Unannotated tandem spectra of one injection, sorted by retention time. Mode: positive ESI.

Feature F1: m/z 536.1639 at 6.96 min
strong (>30%): 536.166 299.061
medium (5-30%): 519.135 503.109 415.035 344.974 281.049 359.023 167.054 239.094 149.045
weak (<5%): 223.062 225.043 73.051 283.028 227.185 326.967

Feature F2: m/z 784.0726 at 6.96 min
strong (>30%): 184.073
medium (5-30%): 299.061 536.164 185.076
weak (<5%): 503.107 415.035 519.135 359.026 344.975 124.999

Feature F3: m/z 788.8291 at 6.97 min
strong (>30%): 184.073 185.076
medium (5-30%): 186.078 786.081
weak (<5%): 125.000

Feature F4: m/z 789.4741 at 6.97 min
strong (>30%): 184.073 185.076
medium (5-30%): 186.077
weak (<5%): 787.078 187.080

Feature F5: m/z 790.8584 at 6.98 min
strong (>30%): 184.073 185.076 186.078
medium (5-30%): 187.080
weak (<5%): 788.076 788.604

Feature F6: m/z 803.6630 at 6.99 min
strong (>30%): 803.660 791.609 184.073
medium (5-30%): 790.607 786.601
weak (<5%): 791.534 185.076 787.607 186.077 801.118 785.649

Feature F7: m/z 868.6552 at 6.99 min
strong (>30%): 810.596 803.658
medium (5-30%): 184.072 868.648 791.617
weak (<5%): 808.566 786.602 808.509 785.649 790.599

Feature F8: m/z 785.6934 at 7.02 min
strong (>30%): 184.073
medium (5-30%): 774.596
weak (<5%): 784.082 185.075

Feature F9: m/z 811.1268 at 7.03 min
strong (>30%): 184.073
medium (5-30%): 185.076
weak (<5%): 786.598 808.998 125.000

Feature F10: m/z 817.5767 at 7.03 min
strong (>30%): 811.600 184.073
medium (5-30%): 810.599 185.077
weak (<5%): 506.359 502.329 758.516

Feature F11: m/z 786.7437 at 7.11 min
strong (>30%): 184.073
medium (5-30%): 784.080 125.000 184.960
weak (<5%): 185.069 524.369 185.166 184.851 771.627 86.098 184.864

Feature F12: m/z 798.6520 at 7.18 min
strong (>30%): 184.073 264.268
medium (5-30%): 185.076 282.278 252.267
weak (<5%): 186.076 534.523 796.083 755.490

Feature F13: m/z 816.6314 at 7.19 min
strong (>30%): 816.624 812.612
medium (5-30%): 184.073
weak (<5%): 757.510 185.076 186.076 758.563 524.367 124.999 633.515 187.080

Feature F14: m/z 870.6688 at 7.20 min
strong (>30%): 812.612
medium (5-30%): 870.662 818.602 184.072

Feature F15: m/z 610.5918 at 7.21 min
strong (>30%): 573.486 610.585
medium (5-30%): 311.258 337.273 608.522 59.062 575.489 591.504
weak (<5%): 283.261 263.238 312.261 534.519 264.265 339.278 593.495 338.274 339.292

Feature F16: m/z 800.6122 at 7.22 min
strong (>30%): 800.616
medium (5-30%): 796.617 184.073
weak (<5%): 185.076 798.049

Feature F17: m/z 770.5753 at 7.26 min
strong (>30%): 184.073 629.549
weak (<5%): 768.133

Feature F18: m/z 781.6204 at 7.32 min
strong (>30%): 781.613
medium (5-30%): 722.542 763.602 184.073 598.551 640.570
weak (<5%): 185.076 639.566 492.344 612.540 779.124 125.000 638.553

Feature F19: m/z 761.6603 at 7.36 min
strong (>30%): 184.073
medium (5-30%): 185.076 752.557 361.274 392.291
weak (<5%): 611.538 186.078

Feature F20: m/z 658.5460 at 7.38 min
strong (>30%): 658.538 623.498 641.508 339.289 337.273
medium (5-30%): 311.257 267.208 269.225 285.222 361.274 359.255 605.319 287.237 391.283 149.023
weak (<5%): 203.178 201.163 133.101

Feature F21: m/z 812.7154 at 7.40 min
strong (>30%): 184.073
medium (5-30%): 185.076 794.658 810.063 796.616
weak (<5%): 125.000 184.960

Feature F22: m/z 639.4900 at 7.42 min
strong (>30%): 535.332 639.492
medium (5-30%): 622.311 291.112 283.261 235.050 284.265
weak (<5%): 311.287 312.296 510.177 312.314 147.114

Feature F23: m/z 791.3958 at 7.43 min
strong (>30%): 184.073 185.076
medium (5-30%): 186.077
weak (<5%): 789.084

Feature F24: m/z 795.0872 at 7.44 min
strong (>30%): 791.622 184.073
medium (5-30%): 185.076 790.615
weak (<5%): 186.076 736.543

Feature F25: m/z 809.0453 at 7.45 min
strong (>30%): 184.072 748.558 624.566 749.563 625.567
medium (5-30%): 750.569 788.613 626.574 750.512 749.502 625.513 185.074 789.611 784.574 626.516 785.651
weak (<5%): 795.601 650.591

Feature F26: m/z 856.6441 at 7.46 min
strong (>30%): 856.638 849.651
medium (5-30%): 184.072 798.629
weak (<5%): 791.617 185.076

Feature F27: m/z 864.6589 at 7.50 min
strong (>30%): 864.647
medium (5-30%): 184.073 831.692
weak (<5%): 861.875 806.567

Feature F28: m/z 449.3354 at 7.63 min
strong (>30%): 59.063 449.333
medium (5-30%): 184.072 58.895
weak (<5%): 59.089 118.921 216.974

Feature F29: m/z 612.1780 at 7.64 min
strong (>30%): 577.507 575.501 313.273 337.273 612.182
medium (5-30%): 576.503 314.276 339.283 338.276 315.280 610.537 311.259 357.068 595.521
weak (<5%): 355.069 312.261 340.294 263.236

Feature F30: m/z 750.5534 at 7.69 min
strong (>30%): 750.556 721.503
medium (5-30%): 88.113
weak (<5%): 663.450 580.537 184.072 495.265 607.393

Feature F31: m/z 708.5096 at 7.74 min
strong (>30%): 685.431 663.450 708.510 665.512
medium (5-30%): 607.389 665.617 551.323 625.520 495.263 665.450 641.505 643.529 660.560 685.487 441.210 553.328
weak (<5%): 665.580 609.405

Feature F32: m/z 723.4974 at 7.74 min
strong (>30%): 663.451 708.508 723.504 607.386
medium (5-30%): 685.431 551.324 495.263 641.511 665.510 625.518 665.473 439.206
weak (<5%): 497.277 665.593 59.060 665.626 665.650 588.626

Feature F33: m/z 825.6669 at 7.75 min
strong (>30%): 825.659 799.669 184.074
weak (<5%): 185.076 766.549 814.687 781.652

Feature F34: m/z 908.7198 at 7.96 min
strong (>30%): 850.665 874.661
medium (5-30%): 908.716 184.073
weak (<5%): 816.643

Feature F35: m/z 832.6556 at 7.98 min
strong (>30%): 827.694 832.658 184.073
weak (<5%): 809.685 774.635

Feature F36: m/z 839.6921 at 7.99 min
strong (>30%): 839.693 835.662
medium (5-30%): 776.589 184.073 652.594
weak (<5%): 780.607 780.561 656.564 832.656 656.620

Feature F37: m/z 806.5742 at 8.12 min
strong (>30%): 602.582 262.252
medium (5-30%): 184.072 620.596 584.574 236.236 620.523 747.479 264.268 577.514 280.265
weak (<5%): 623.498 250.253 420.321 550.625 577.574 572.573 665.581

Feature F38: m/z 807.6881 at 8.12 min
strong (>30%): 807.687
medium (5-30%): 748.615 184.073 602.582 624.622
weak (<5%): 747.489 387.290 624.564 623.496 624.499 620.586 262.254 748.496 388.296 185.076 600.599 618.620 420.319

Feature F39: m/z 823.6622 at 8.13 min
strong (>30%): 823.660
medium (5-30%): 764.589 640.597
weak (<5%): 821.024 807.688

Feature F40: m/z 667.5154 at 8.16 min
strong (>30%): 643.524
medium (5-30%): 667.524 311.293 312.296

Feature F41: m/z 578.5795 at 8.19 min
strong (>30%): 419.351 475.413 149.060 578.582 548.501
medium (5-30%): 163.111 219.174 266.284 167.069 531.478 205.123 560.570
weak (<5%): 284.295 312.327 359.329 121.065

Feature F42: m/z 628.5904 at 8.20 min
strong (>30%): 603.531 603.586
medium (5-30%): 262.252 263.255 621.596 264.268 339.287 585.575 621.446 280.262 593.536 621.549
weak (<5%): 341.304 602.588 250.249 281.266 573.575 439.376

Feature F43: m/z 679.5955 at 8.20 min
strong (>30%): 666.636 311.294
medium (5-30%): 59.063
weak (<5%): 628.599 648.624

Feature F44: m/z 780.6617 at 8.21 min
strong (>30%): 780.666 666.635
medium (5-30%): 679.582 721.480 745.627 311.293 597.483 679.651 264.268 184.073 628.597 600.602 250.250 679.359 575.502 720.520
weak (<5%): 618.628 481.388

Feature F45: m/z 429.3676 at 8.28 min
strong (>30%): 413.266
medium (5-30%): 165.090 383.331 301.140

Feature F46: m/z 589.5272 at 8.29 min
strong (>30%): 553.457 589.530
medium (5-30%): 59.063 515.406 553.625 532.432
weak (<5%): 553.402 557.737

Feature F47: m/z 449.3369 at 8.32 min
strong (>30%): 59.063 279.093 449.331
medium (5-30%): 219.057 149.023 195.015 237.103 191.064
weak (<5%): 177.050 195.053 247.261

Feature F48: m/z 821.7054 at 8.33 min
strong (>30%): 184.073 815.696 821.706
medium (5-30%): 797.686
weak (<5%): 762.632 125.000 614.620

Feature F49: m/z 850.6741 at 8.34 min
strong (>30%): 850.666
medium (5-30%): 828.691 184.072
weak (<5%): 821.704 810.674 815.699 791.602 839.683 837.681 667.621 648.631 828.553 762.629 523.471 838.680 817.706

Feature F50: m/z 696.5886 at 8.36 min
strong (>30%): 369.350 149.023 696.589
medium (5-30%): 391.282 581.539 661.550 293.210
weak (<5%): 368.161 233.223 161.131 167.032 275.200 147.116 279.157 257.226 367.336

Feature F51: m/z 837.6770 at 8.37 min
strong (>30%): 837.676
medium (5-30%): 778.605 654.613
weak (<5%): 834.672 835.174 834.994

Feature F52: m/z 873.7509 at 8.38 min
strong (>30%): 815.696 837.677
medium (5-30%): 778.603 873.746 654.611 184.072

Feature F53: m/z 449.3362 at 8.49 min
strong (>30%): 429.371 59.063 449.338
medium (5-30%): 165.090
weak (<5%): 163.112 383.334 191.103 429.240 205.123 401.342

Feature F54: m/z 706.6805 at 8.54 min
strong (>30%): 369.350 706.678 698.600
medium (5-30%): 59.063 663.570
weak (<5%): 161.132 147.117 277.215 259.240 243.210 257.225 295.225 215.180 233.225 287.273 273.259 175.146 247.242

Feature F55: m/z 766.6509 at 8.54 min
strong (>30%): 706.679 766.650 706.575 369.350
medium (5-30%): 698.608 493.388 467.373 577.514 605.550 184.073 706.629
weak (<5%): 663.576 630.617 409.330 707.499 648.638 612.615 264.267

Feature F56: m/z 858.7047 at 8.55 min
strong (>30%): 852.681
medium (5-30%): 184.073 823.677 793.622
weak (<5%): 669.634

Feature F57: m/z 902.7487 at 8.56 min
strong (>30%): 878.695
medium (5-30%): 184.073 575.502 867.700 843.612
weak (<5%): 611.465 549.484 815.696 849.693 629.470 587.463

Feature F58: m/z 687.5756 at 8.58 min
strong (>30%): 670.608
medium (5-30%): 687.569 369.351 645.539 319.225
weak (<5%): 645.593 605.549

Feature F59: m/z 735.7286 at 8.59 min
strong (>30%): 369.351 722.604
medium (5-30%): 735.730 687.569 88.113 722.518
weak (<5%): 319.229 704.599 670.609 161.131 233.227 259.241 301.218 630.623 175.148 243.210 147.117 648.625

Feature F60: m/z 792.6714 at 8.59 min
strong (>30%): 792.670 763.623 739.630 493.389
medium (5-30%): 603.532 519.402 184.072 88.113 577.520
weak (<5%): 491.373 763.208 369.351 495.404 775.640 764.203 641.551 763.233 775.672

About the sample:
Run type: pooled QC
Study: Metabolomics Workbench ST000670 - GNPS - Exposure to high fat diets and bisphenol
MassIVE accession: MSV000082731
